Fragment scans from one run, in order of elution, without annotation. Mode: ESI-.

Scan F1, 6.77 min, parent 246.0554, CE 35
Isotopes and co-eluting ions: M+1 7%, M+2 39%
strong (>30%): 166.052 196.063
medium (5-30%): 79.956
weak (<5%): 78.957 102.018 102.026 122.892 130.013 207.945 209.942

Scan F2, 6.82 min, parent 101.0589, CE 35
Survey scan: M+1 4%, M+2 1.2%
strong (>30%): 56.994 60.991 101.059
weak (<5%): 71.016 73.028 99.041

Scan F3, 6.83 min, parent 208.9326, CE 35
strong (>30%): 72.991 87.007 142.997
medium (5-30%): 57.033 59.012 71.012 75.007 91.002 101.022 111.007 112.986 129.017 147.029 154.945 172.956
weak (<5%): 83.012 85.028 89.023 99.007 135.028 173.008

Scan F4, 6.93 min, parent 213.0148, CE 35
strong (>30%): 78.957
medium (5-30%): 64.969 96.968 140.984 185.112

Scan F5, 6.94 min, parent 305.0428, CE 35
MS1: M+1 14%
strong (>30%): 124.005
medium (5-30%): 118.050 128.033 143.044
weak (<5%): 74.023 79.956 99.054 124.046 126.001 146.071 160.006 167.045 179.045

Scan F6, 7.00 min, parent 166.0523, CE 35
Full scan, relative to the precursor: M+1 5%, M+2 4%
strong (>30%): 79.956 166.052
medium (5-30%): 68.994
weak (<5%): 80.963 126.001

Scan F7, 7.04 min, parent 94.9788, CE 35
strong (>30%): 76.968 94.979

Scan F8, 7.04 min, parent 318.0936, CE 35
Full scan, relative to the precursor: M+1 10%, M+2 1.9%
strong (>30%): 78.957 124.999 171.004
medium (5-30%): 60.991 96.968 152.994 181.025 182.057 197.020 226.047
weak (<5%): 122.983 126.001 167.009 256.094

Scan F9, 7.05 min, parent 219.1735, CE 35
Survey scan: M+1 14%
strong (>30%): 219.174
weak (<5%): 219.080 219.131 219.208 219.256

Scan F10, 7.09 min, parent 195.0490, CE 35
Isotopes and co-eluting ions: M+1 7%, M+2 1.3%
strong (>30%): 75.007 195.049
medium (5-30%): 59.012 71.012 72.991 87.007 89.023 129.017 177.038
weak (<5%): 57.033 85.028 99.007 101.022 111.007 141.017 159.028

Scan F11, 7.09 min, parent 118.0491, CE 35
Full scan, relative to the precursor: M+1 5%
strong (>30%): 72.007 74.023 118.049
weak (<5%): 59.012 71.012

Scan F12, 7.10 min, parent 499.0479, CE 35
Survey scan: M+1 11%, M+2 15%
strong (>30%): 124.005

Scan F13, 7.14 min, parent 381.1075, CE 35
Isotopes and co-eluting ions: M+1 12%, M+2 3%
strong (>30%): 124.005
weak (<5%): 79.955

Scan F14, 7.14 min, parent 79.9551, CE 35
strong (>30%): 79.956
weak (<5%): 61.989

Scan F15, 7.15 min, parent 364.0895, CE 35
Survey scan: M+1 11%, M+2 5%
strong (>30%): 124.005
weak (<5%): 79.955

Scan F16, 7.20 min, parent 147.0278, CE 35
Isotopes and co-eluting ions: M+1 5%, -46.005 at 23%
strong (>30%): 59.012 71.012
medium (5-30%): 56.713 58.424 91.241 106.770

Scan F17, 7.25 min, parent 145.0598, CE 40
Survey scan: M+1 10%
strong (>30%): 59.012 85.028 87.007 129.056 130.040
medium (5-30%): 57.033 71.012 72.007 72.991 74.023 75.007 84.035 85.047 86.050 89.023 100.030 101.023 102.074 103.038 103.077 111.046 112.049 127.040 129.017 130.060
weak (<5%): 58.004 60.035 67.017 75.026 83.012 99.007 99.046 101.061 109.030 111.007 131.043

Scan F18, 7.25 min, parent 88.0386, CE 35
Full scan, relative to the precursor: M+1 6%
strong (>30%): 88.039
weak (<5%): 88.018 88.063

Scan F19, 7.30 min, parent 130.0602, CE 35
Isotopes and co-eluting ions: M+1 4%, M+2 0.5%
strong (>30%): 88.039
weak (<5%): 113.034 114.018

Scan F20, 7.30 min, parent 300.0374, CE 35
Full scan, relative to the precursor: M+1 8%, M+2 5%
strong (>30%): 124.005
medium (5-30%): 115.002 175.023
weak (<5%): 71.012 79.955 87.007

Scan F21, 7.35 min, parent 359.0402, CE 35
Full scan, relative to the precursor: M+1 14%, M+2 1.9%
strong (>30%): 201.019
medium (5-30%): 83.012 95.012 111.007 113.023 115.002 139.002 139.018 157.012 175.023
weak (<5%): 61.009 85.028 101.039 219.030 359.040

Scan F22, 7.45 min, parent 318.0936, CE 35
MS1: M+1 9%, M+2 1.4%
strong (>30%): 78.957 124.999 171.004
medium (5-30%): 60.991 96.968 126.001 152.994 181.025 182.057 197.020 226.047
weak (<5%): 122.983 124.005 167.010 256.093

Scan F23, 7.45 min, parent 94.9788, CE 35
strong (>30%): 76.968 94.979

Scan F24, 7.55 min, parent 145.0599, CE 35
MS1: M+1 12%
strong (>30%): 103.057 129.037 129.056 130.040
medium (5-30%): 59.012 71.012 75.007 85.028 86.051 87.007 102.054 104.061 108.011 111.046 127.041 129.017
weak (<5%): 57.033 72.007 72.991 74.023 83.012 84.035 85.047 86.023 89.022 100.029 101.022 102.073 109.030 131.043

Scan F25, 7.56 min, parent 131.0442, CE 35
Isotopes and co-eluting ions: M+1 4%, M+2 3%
strong (>30%): 55.026 59.012 63.961 71.012 80.963 86.042 90.970 103.918 115.038 116.023

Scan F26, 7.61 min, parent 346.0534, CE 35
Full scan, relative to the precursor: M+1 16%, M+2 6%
strong (>30%): 78.957 96.968
medium (5-30%): 134.045
weak (<5%): 150.978 210.999 346.053

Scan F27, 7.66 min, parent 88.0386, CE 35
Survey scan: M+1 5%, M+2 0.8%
strong (>30%): 88.039
weak (<5%): 88.016

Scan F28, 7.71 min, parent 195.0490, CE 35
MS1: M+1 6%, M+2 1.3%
strong (>30%): 75.007 129.017 195.049
medium (5-30%): 59.012 71.012 72.991 85.028 87.007 89.023 99.007 159.028
weak (<5%): 68.996 101.022 111.007 177.039

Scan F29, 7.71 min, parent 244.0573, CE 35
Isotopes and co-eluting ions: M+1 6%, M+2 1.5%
strong (>30%): 60.991 78.957 95.960 96.968
medium (5-30%): 122.983 152.010
weak (<5%): 138.978

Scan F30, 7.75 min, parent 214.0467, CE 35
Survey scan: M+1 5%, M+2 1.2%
strong (>30%): 78.957 140.010 214.047
medium (5-30%): 152.994
weak (<5%): 171.004

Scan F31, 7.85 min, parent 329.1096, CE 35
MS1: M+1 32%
strong (>30%): 102.054 128.033 146.044

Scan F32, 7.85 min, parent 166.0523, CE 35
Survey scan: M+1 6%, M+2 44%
strong (>30%): 79.956 166.052
medium (5-30%): 68.994 80.963
weak (<5%): 78.957 95.960 96.967 122.031 124.006 136.005

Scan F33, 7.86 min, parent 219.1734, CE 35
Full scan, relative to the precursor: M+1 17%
strong (>30%): 219.174
weak (<5%): 101.023

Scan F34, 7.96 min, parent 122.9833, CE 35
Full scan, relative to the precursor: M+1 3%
strong (>30%): 78.957
medium (5-30%): 122.983
weak (<5%): 79.956

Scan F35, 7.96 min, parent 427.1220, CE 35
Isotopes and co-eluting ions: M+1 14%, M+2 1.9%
strong (>30%): 78.957 96.968
medium (5-30%): 60.991 95.960 122.983 152.010

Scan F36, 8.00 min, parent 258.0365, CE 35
strong (>30%): 102.054 128.033 146.044
medium (5-30%): 74.023 78.957 148.023 179.193

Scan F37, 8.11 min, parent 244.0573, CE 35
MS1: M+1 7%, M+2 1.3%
strong (>30%): 60.991 78.957 96.968
medium (5-30%): 95.960 122.983 152.010
weak (<5%): 138.978

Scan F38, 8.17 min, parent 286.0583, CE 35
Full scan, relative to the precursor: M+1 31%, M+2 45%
strong (>30%): 132.028
medium (5-30%): 88.039 115.002 166.016 167.019
weak (<5%): 104.033 172.008

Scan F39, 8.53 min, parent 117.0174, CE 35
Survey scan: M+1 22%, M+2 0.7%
strong (>30%): 73.028
medium (5-30%): 74.031 99.007 117.017

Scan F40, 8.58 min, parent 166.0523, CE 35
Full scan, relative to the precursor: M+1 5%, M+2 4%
strong (>30%): 79.956 122.023 166.052
medium (5-30%): 68.994 94.028
weak (<5%): 78.957 80.963 123.026 124.005

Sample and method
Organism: Mus musculus
Instrument: Thermo Q Exactive Orbitrap
Run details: treatment: 13C-glucose infusion of dam for 3 hours; genotype: wild type dam; material: fetal brain; time: embryonic day 12; health: normal pregnancy (euglycemic); chromatography: HILIC; SeQuant ZIC-HILIC (150 x 2.1mm,5um)
Dataset: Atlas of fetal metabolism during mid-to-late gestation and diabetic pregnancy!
